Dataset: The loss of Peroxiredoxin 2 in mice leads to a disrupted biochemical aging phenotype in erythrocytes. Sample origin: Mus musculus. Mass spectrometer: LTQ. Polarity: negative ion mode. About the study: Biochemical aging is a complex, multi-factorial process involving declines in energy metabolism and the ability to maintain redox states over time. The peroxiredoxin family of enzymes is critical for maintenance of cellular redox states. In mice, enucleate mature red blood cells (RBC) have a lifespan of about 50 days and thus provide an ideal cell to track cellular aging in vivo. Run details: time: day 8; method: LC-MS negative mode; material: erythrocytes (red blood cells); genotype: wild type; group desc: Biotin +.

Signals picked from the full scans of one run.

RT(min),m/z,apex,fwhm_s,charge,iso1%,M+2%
4.64,370.7,2.7e3,13,-,-,-
4.64,872.9,2.2e3,3,-,-,-
4.64,558.7,1.7e3,14,-,-,-
4.64,405.3,1.5e3,3,-,-,-
4.64,819.1,1.5e3,4,-,-,-
4.64,358.2,1.3e3,5,-,-,-
4.65,258.4,2.0e3,3,-,-,-
4.65,384.7,1.9e3,9,-,-,-
4.65,667.4,1.7e3,2,-,-,-
4.65,375.4,1.7e3,4,-,-,-
4.65,875.3,1.7e3,3,-,-,-
4.65,426.5,1.5e3,3,-,-,-
4.65,458.8,1.4e3,4,-,-,-
4.65,266.4,7.5e3,3,-,-,-
4.65,376.9,5.1e3,3,-,-,-
4.65,315.1,3.0e3,4,-,-,-
4.65,378.0,2.9e3,3,-,-,-
4.65,434.6,2.7e3,4,-,-,-
4.65,504.6,2.5e3,5,1,53,-
4.65,481.3,2.1e3,7,-,-,-
4.65,586.9,1.9e3,3,-,-,-
4.65,473.0,1.9e3,2,-,-,-
4.65,674.4,1.8e3,4,-,-,-
4.65,612.5,1.7e3,4,-,-,-
4.65,352.6,1.6e3,5,-,-,-
4.65,797.9,1.5e3,4,-,-,-
4.65,587.8,1.5e3,14,-,-,-
4.65,702.1,1.4e3,3,-,-,-
4.65,548.6,1.3e3,4,-,-,-
4.66,338.8,3.8e3,3,-,-,-
4.66,286.9,3.5e3,8,-,-,-
4.66,265.1,3.2e3,11,-,-,-
4.66,259.1,2.8e3,13,-,-,-
4.66,386.7,2.5e3,4,-,-,-
4.66,398.9,2.4e3,8,-,-,-
4.66,482.3,2.2e3,3,-,-,-
4.66,300.3,2.0e3,5,-,-,-
4.66,249.2,1.9e3,8,-,-,-
4.66,588.8,1.8e3,6,-,-,-
4.66,809.6,1.8e3,2,-,-,-
4.66,475.8,1.8e3,7,-,-,-
4.66,523.9,1.6e3,3,-,-,-
4.66,717.6,1.5e3,3,-,-,-
4.66,380.1,1.4e3,2,-,-,-
4.66,370.1,1.4e3,7,-,-,-
4.66,570.8,1.4e3,4,-,-,-
4.66,668.2,1.4e3,2,-,-,-
4.67,300.6,3.4e3,4,-,-,-
4.67,265.5,3.0e3,4,-,-,-
4.67,503.3,2.6e3,3,-,-,-
4.67,581.2,1.9e3,4,-,-,-
4.67,586.1,1.9e3,4,-,-,-
4.67,392.6,1.9e3,14,-,-,-
4.67,415.3,1.9e3,6,-,-,-
4.67,424.5,1.9e3,6,-,-,-
4.67,455.6,1.8e3,5,-,-,-
4.67,419.5,1.8e3,9,-,-,-
4.67,522.2,1.8e3,3,-,-,-
4.67,672.1,1.7e3,5,-,-,-
4.67,572.9,1.7e3,6,-,-,-
4.67,752.6,1.5e3,1,-,-,-
4.67,626.1,1.4e3,3,-,-,-
4.67,421.0,1.4e3,5,-,-,-
4.68,372.2,3.3e3,2,-,-,-
4.68,274.9,2.8e3,5,-,-,-
4.68,480.0,2.7e3,5,-,-,-
4.68,643.3,1.8e3,2,1,59,-
4.68,366.7,1.7e3,4,-,-,-
4.68,335.4,1.6e3,4,-,-,-
4.68,379.1,1.5e3,5,-,-,-
4.68,753.8,1.5e3,4,-,-,-
4.68,468.3,1.3e3,9,-,-,-
4.68,388.7,2.8e3,3,1,34,-
4.68,460.7,2.4e3,4,-,-,-
4.68,373.8,2.2e3,4,-,-,-
4.68,287.8,2.0e3,5,-,-,-
4.68,303.3,1.9e3,9,-,-,-
4.68,471.5,1.8e3,6,-,-,-
4.68,598.7,1.4e3,3,-,-,-
4.68,361.2,1.4e3,12,-,-,-
4.68,536.6,1.4e3,4,-,-,-
4.68,869.6,1.3e3,2,-,-,-
4.69,170.2,5.6e3,6,-,-,-
4.69,288.3,3.4e3,7,-,-,-
4.69,280.4,3.0e3,10,-,-,-
4.69,376.4,2.8e3,3,-,-,-
4.69,356.2,2.7e3,4,-,-,-
4.69,417.6,2.7e3,8,-,-,-
4.69,411.5,2.7e3,3,-,-,-
4.69,325.0,2.4e3,2,-,-,-
4.69,485.5,2.2e3,8,-,-,-
4.69,473.6,2.2e3,3,-,-,-
4.69,273.3,2.1e3,3,-,-,-
4.69,510.7,2.1e3,10,-,-,-
4.69,584.2,1.9e3,4,-,-,-
4.69,443.0,1.8e3,2,-,-,-
4.69,535.5,1.4e3,3,-,-,-
4.69,493.4,1.3e3,4,-,-,-
4.70,418.4,4.9e3,9,-,-,-
4.70,820.6,1.8e3,3,-,-,-
4.70,583.1,1.7e3,5,-,-,-
4.70,604.6,1.6e3,6,-,-,-
4.70,406.6,1.6e3,6,-,-,-
4.70,594.2,1.4e3,5,-,-,-
4.70,408.8,1.3e3,6,-,-,-
4.71,440.3,3.9e3,4,-,-,-
4.71,526.3,2.6e3,1,-,-,-
4.71,593.1,2.0e3,5,-,-,-
4.71,433.6,1.9e3,4,-,-,-
4.71,523.4,1.5e3,3,-,-,-
4.71,322.7,1.4e3,2,-,-,-
4.71,330.9,5.9e3,8,-,-,-
4.71,542.1,2.6e3,10,-,-,-
4.71,593.7,1.9e3,4,-,-,-
4.71,550.3,1.6e3,4,-,-,-
4.72,330.6,5.8e3,4,-,-,-
4.72,375.0,3.1e3,3,-,-,-
4.72,273.0,2.8e3,15,-,-,-
4.72,432.7,2.7e3,2,-,-,-
4.72,331.6,2.3e3,4,-,-,-
4.72,385.2,1.8e3,13,-,-,-
4.72,426.6,1.8e3,4,-,-,-
4.72,618.0,1.6e3,7,-,-,-
4.72,743.1,1.3e3,4,-,-,-
4.73,422.0,2.5e3,3,-,-,-
4.73,378.6,2.1e3,5,-,-,-
4.73,554.1,1.9e3,3,-,-,-
4.73,434.2,1.8e3,5,-,-,-
4.73,649.5,1.7e3,3,-,-,-
4.73,501.8,1.6e3,3,-,-,-
4.73,618.8,1.5e3,5,-,-,-
4.74,395.8,3.1e3,5,-,-,-
4.74,261.2,3.1e3,7,-,-,-
4.74,431.5,2.0e3,5,-,-,-
4.74,342.4,1.8e3,4,-,-,-
4.74,494.3,1.7e3,4,-,-,-
4.74,369.2,1.6e3,5,-,-,-
4.74,237.3,1.5e3,5,-,-,-
4.74,681.3,1.5e3,4,-,-,-
4.74,348.8,2.3e3,5,-,-,-
4.74,355.3,2.1e3,8,-,-,-
4.74,416.7,1.9e3,6,-,-,-
4.74,401.9,1.8e3,9,-,-,-
4.74,410.9,1.7e3,1,-,-,-
4.74,545.8,1.7e3,3,-,-,-
4.74,460.7,1.6e3,2,-,-,-
4.74,530.7,1.6e3,7,-,-,-
4.74,609.8,1.5e3,7,-,-,-
4.74,447.9,1.3e3,3,-,-,-
4.75,144.3,6.9e3,5,-,-,-
4.75,286.5,3.9e3,5,-,-,-
4.75,372.8,3.8e3,6,-,-,-
4.75,474.4,2.7e3,3,-,-,-
4.75,345.0,2.3e3,10,-,-,-
4.75,459.5,1.5e3,4,-,-,-
4.75,522.8,1.4e3,3,-,-,-
4.75,840.9,1.4e3,5,-,-,-
4.75,420.7,1.3e3,2,-,-,-
4.76,409.7,2.2e3,8,-,-,-
4.76,480.6,1.9e3,4,-,-,-
4.76,472.7,1.9e3,4,-,-,-
4.76,733.2,1.8e3,2,1,42,-
4.76,683.3,1.8e3,3,-,-,-
4.76,414.6,1.6e3,6,-,-,-
4.76,572.7,1.6e3,3,-,-,-
4.76,543.6,1.5e3,5,-,-,-
4.76,382.5,1.4e3,5,-,-,-
4.77,328.7,3.6e3,3,-,-,-
4.77,365.3,2.9e3,7,-,-,-
4.77,592.0,2.8e3,5,-,-,-
4.77,439.6,2.4e3,4,-,-,-
4.77,475.7,2.0e3,5,-,-,-
4.77,259.1,2.0e3,2,-,-,-
4.77,287.3,1.9e3,5,-,-,-
4.77,248.2,1.7e3,5,-,-,-
4.77,570.5,1.6e3,5,-,-,-
4.77,433.0,1.6e3,7,-,-,-
4.77,438.5,1.4e3,4,-,-,-
4.77,266.4,5.4e3,2,-,-,-
4.77,466.9,2.1e3,4,-,-,-
4.77,381.4,2.0e3,6,-,-,-
4.77,371.6,1.9e3,7,-,-,-
4.77,535.1,1.6e3,4,-,-,-
4.77,393.4,1.6e3,4,-,-,-
4.77,624.3,1.5e3,4,-,-,-
4.77,678.5,1.4e3,4,-,-,-
4.77,580.7,1.3e3,5,-,-,-
4.78,350.1,2.1e3,10,-,-,-
4.78,472.3,1.8e3,3,-,-,-
4.78,513.9,1.5e3,3,-,-,-
4.78,511.6,1.5e3,9,-,-,-
4.79,252.1,4.8e3,4,-,-,-
4.79,310.3,3.3e3,5,-,-,-
4.79,367.3,3.1e3,3,-,-,-
4.79,348.4,2.6e3,10,-,-,-
4.79,476.1,1.9e3,7,-,-,-
4.79,439.1,1.5e3,2,-,-,-
4.79,754.1,1.3e3,7,-,-,-
4.79,630.5,1.3e3,6,-,-,-
4.79,512.5,1.3e3,7,-,-,-
4.80,524.2,5.3e3,3,1,21,-
4.80,296.3,2.7e3,6,-,-,-
4.80,216.4,2.7e3,3,-,-,-
4.80,501.6,2.4e3,4,-,-,-
4.80,423.7,2.3e3,3,-,-,-
4.80,491.4,2.0e3,5,-,-,-
4.80,812.2,1.8e3,3,-,-,-
4.80,540.6,1.7e3,5,-,-,-
4.80,485.7,1.7e3,6,-,-,-
4.80,406.1,1.7e3,2,-,-,-
4.80,386.4,1.7e3,4,-,-,-
4.80,498.5,1.7e3,10,-,-,-
4.80,461.9,1.5e3,5,-,-,-
4.80,602.3,1.4e3,5,-,-,-
4.81,356.7,6.2e3,13,1,25,-
4.81,286.7,3.6e3,10,-,-,-
4.81,338.2,2.4e3,9,-,-,-
4.81,462.4,2.4e3,4,-,-,-
4.81,350.7,2.1e3,12,-,-,-
4.81,493.0,2.1e3,5,-,-,-
4.81,367.9,2.1e3,8,-,-,-
4.81,389.0,2.1e3,3,-,-,-
4.81,454.8,2.1e3,5,-,-,-
4.81,435.9,2.0e3,5,-,-,-
4.81,492.0,2.0e3,6,-,-,-
4.81,378.8,2.0e3,7,-,-,-
4.81,428.2,1.6e3,5,-,-,-
4.81,629.8,1.5e3,5,-,-,-
4.81,316.5,3.8e3,13,-,-,-
4.81,328.4,3.2e3,7,-,-,-
4.81,343.2,2.3e3,5,-,-,-
4.81,415.6,1.9e3,13,-,-,-
4.81,721.6,1.7e3,4,-,-,-
4.81,649.6,1.6e3,4,-,-,-
4.81,538.8,1.5e3,10,-,-,-
4.82,859.0,5.9e3,2,1,47,-
4.82,441.5,4.9e3,2,1,39,-
4.82,560.4,2.1e3,4,-,-,-
4.82,561.5,2.1e3,5,-,-,-
4.82,476.8,1.9e3,8,-,-,-
4.82,436.8,1.9e3,11,-,-,-
4.82,434.7,1.8e3,6,-,-,-
4.82,552.3,1.7e3,3,-,-,-
4.82,545.1,1.5e3,6,-,-,-
4.82,623.3,1.5e3,5,-,-,-
4.83,382.0,5.0e3,2,-,-,-
4.83,192.2,3.7e3,4,-,-,-
4.83,376.6,2.4e3,9,-,-,-
4.83,396.1,2.1e3,3,-,-,-
4.83,539.5,2.1e3,3,-,-,-
4.83,352.8,1.5e3,2,-,-,-
4.83,358.2,1.3e3,9,-,-,-
4.84,377.0,2.4e3,4,-,-,-
4.84,326.3,2.4e3,8,-,-,-
4.84,872.9,2.4e3,4,-,-,-
4.84,288.4,2.0e3,2,-,-,-
4.84,445.0,1.9e3,5,-,-,-
4.84,626.2,1.8e3,5,-,-,-
4.84,789.9,1.8e3,5,-,-,-
4.84,368.7,1.6e3,5,-,-,-
4.84,671.0,1.5e3,2,-,-,-
4.84,419.9,1.5e3,3,-,-,-
4.84,299.2,1.2e4,3,-,-,-
4.84,300.3,4.1e3,4,-,-,-
4.84,384.5,2.2e3,6,-,-,-
4.84,508.4,1.9e3,5,-,-,-
4.84,412.9,1.9e3,5,-,-,-
4.84,431.6,1.5e3,5,-,-,-
4.84,671.7,1.5e3,4,-,-,-
4.84,479.5,1.4e3,6,-,-,-
4.84,608.6,1.3e3,6,-,-,-
4.85,272.7,2.7e3,4,-,-,-
4.85,234.2,2.6e3,5,-,-,-
4.85,249.0,2.2e3,4,-,-,-
4.85,289.0,2.1e3,4,-,-,-
4.85,494.9,2.1e3,3,-,-,-
4.85,289.9,1.7e3,7,-,-,-
4.85,414.6,1.6e3,5,-,-,-
4.85,457.2,1.6e3,8,-,-,-
4.85,445.4,1.4e3,7,-,-,-
4.85,496.5,1.4e3,7,-,-,-
4.85,375.6,1.4e3,8,-,-,-
4.85,500.2,1.3e3,2,-,-,-
4.86,334.6,8.1e3,17,-,-,-
4.86,329.3,3.9e3,9,-,-,-
4.86,292.4,2.3e3,5,-,-,-
4.86,435.5,1.7e3,7,-,-,-
4.86,549.2,1.6e3,5,-,-,-
4.86,531.3,1.6e3,3,-,-,-
4.86,695.7,1.3e3,6,1,46,-
4.87,345.4,1.4e4,3,1,19,9
4.87,344.5,9.9e3,2,-,-,-
4.87,238.1,9.2e3,2,-,-,-
4.87,343.5,6.2e3,3,-,-,-
4.87,342.5,4.7e3,2,-,-,-
4.87,341.3,3.6e3,2,-,-,-
4.87,308.7,2.8e3,4,-,-,-
4.87,324.0,2.0e3,2,-,-,-
4.87,420.9,2.0e3,4,-,-,-
4.87,535.7,1.8e3,2,-,-,-
4.87,335.9,1.8e3,3,-,-,-
4.87,399.1,1.8e3,10,-,-,-
4.87,556.2,1.7e3,7,-,-,-
4.87,410.5,1.6e3,7,-,-,-
4.87,429.1,1.6e3,4,-,-,-
4.87,228.3,5.9e3,11,-,-,-
4.87,340.5,3.7e3,2,-,-,-
4.87,572.4,2.8e3,4,-,-,-
4.87,484.6,2.5e3,6,-,-,-
4.87,338.5,2.4e3,3,-,-,-
4.87,656.2,1.5e3,4,-,-,-
4.87,391.1,1.4e3,3,-,-,-
4.88,268.3,3.1e3,5,-,-,-
4.88,353.1,2.5e3,6,-,-,-
4.88,216.5,2.3e3,4,-,-,-
4.88,322.5,2.1e3,4,-,-,-
4.88,507.0,1.8e3,7,-,-,-
4.88,624.8,1.8e3,3,-,-,-
4.88,374.6,1.8e3,5,-,-,-
4.88,358.8,1.7e3,4,-,-,-
4.88,336.8,1.7e3,3,-,-,-
4.88,378.4,1.7e3,5,-,-,-
4.88,463.5,1.6e3,12,-,-,-
4.88,482.7,1.6e3,6,-,-,-
4.88,499.6,1.6e3,2,-,-,-
4.88,634.2,1.5e3,3,-,-,-
4.89,516.3,3.2e3,3,-,-,-
4.89,434.2,2.1e3,3,-,-,-
4.89,429.6,2.0e3,2,-,-,-
4.89,454.0,1.8e3,4,-,-,-
4.89,428.6,1.5e3,3,-,-,-
4.89,514.2,1.5e3,4,-,-,-
4.89,563.3,1.4e3,4,-,-,-
4.90,355.1,2.2e3,2,-,-,-
4.90,510.5,2.0e3,3,-,-,-
4.90,369.0,1.9e3,3,-,-,-
4.90,348.9,1.6e3,3,-,-,-
4.90,387.6,2.4e3,5,-,-,-
4.90,477.7,2.2e3,2,-,-,-
4.90,521.9,1.9e3,3,-,-,-
4.90,447.4,1.9e3,4,-,-,-
4.90,517.4,1.9e3,6,-,-,-
4.90,541.1,1.8e3,2,-,-,-
4.90,543.8,1.6e3,2,-,-,-
4.90,357.6,1.6e3,4,-,-,-
4.90,391.8,1.5e3,5,-,-,-
4.90,573.3,1.3e3,5,-,-,-
4.91,373.4,3.1e3,9,-,-,-
4.91,384.9,2.3e3,5,-,-,-
4.91,607.8,1.9e3,2,-,-,-
4.91,591.2,1.8e3,4,-,-,-
4.92,328.9,5.9e3,3,-,-,-
4.92,418.5,4.6e3,5,1,43,-
4.92,685.2,3.7e3,3,-,-,-
4.92,621.9,3.3e3,3,-,-,-
4.92,686.4,3.1e3,2,-,-,-
4.92,834.6,2.7e3,4,-,-,-
4.92,407.6,2.6e3,4,-,-,-
4.92,560.0,2.4e3,4,1,50,-
4.92,373.9,2.2e3,3,-,-,-
4.92,521.0,1.7e3,4,-,-,-
4.92,403.3,1.6e3,2,-,-,-
4.92,423.7,1.5e3,4,-,-,-
4.92,647.1,1.4e3,5,-,-,-
4.92,303.2,7.7e3,2,-,-,-
4.92,144.3,7.6e3,15,-,-,-
4.92,348.3,6.0e3,1,1,35,-
4.92,249.1,5.8e3,1,-,-,-
4.92,548.5,4.9e3,2,-,-,-
4.92,471.3,4.6e3,2,1,48,-
4.92,855.5,4.4e3,2,-,-,-
4.92,602.7,4.1e3,4,-,-,-
4.92,432.5,3.7e3,3,-,-,-
4.92,264.3,3.4e3,4,-,-,-
4.92,370.1,3.0e3,5,-,-,-
4.92,734.7,2.9e3,2,-,-,-
4.92,700.9,2.8e3,3,-,-,-
4.92,547.3,2.7e3,1,-,-,-
4.92,627.9,2.6e3,4,-,-,-
4.92,441.8,2.6e3,4,-,-,-
4.92,342.2,2.6e3,4,-,-,-
4.92,474.3,2.5e3,3,-,-,-
4.92,260.2,2.5e3,6,-,-,-
4.92,536.9,2.5e3,3,-,-,-
4.92,350.9,2.5e3,6,-,-,-
4.92,586.0,2.2e3,7,-,-,-
4.92,468.0,2.1e3,5,-,-,-
4.92,337.3,2.0e3,4,-,-,-
4.92,656.7,1.9e3,4,-,-,-
4.92,353.3,1.8e3,12,-,-,-
4.93,380.1,1.2e4,2,-,-,-
4.93,251.9,1.1e4,2,-,-,-
4.93,210.0,1.0e4,2,-,-,-
4.93,250.8,1.0e4,40,-,-,-
4.93,242.6,8.8e3,4,-,-,-
4.93,309.1,8.1e3,2,1,29,-
4.93,206.3,5.1e3,3,-,-,-
4.93,425.3,5.1e3,3,-,-,-
4.93,859.5,5.0e3,3,-,-,-
4.93,417.0,3.7e3,6,-,-,-
